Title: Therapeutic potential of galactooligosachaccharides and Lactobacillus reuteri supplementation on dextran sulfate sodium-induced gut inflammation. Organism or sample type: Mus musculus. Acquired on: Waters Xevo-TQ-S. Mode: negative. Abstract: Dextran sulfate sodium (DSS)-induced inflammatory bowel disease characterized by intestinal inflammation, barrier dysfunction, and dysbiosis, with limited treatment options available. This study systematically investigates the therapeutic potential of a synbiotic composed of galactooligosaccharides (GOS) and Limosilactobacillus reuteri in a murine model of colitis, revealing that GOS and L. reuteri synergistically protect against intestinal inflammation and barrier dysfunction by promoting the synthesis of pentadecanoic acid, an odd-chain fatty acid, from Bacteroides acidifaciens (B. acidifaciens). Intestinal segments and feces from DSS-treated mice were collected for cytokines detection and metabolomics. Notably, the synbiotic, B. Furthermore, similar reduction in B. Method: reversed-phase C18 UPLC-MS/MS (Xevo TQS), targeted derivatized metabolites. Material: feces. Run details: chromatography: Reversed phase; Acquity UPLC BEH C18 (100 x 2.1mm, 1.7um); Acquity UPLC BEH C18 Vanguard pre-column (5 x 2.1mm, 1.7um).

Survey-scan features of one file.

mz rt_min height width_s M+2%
514.100 7.06 4.4e3 3 -
447.100 7.17 3.0e5 3 -
443.100 7.19 4.5e5 3 -
443.100 7.30 1.9e4 2 -
443.100 7.45 3.6e3 2 -
514.100 7.49 3.1e4 3 -
600.100 7.51 5.3e5 3 -
596.110 7.52 5.8e5 3 -
443.100 7.58 5.3e3 2 -
514.100 7.61 1.2e5 2 -
600.100 7.62 9.8e3 2 -
443.100 7.63 6.1e3 3 -
596.110 7.78 1.1e4 3 -
596.110 7.84 1.0e4 2 -
596.120 8.02 3.2e3 1 -
443.100 8.14 3.6e3 2 -
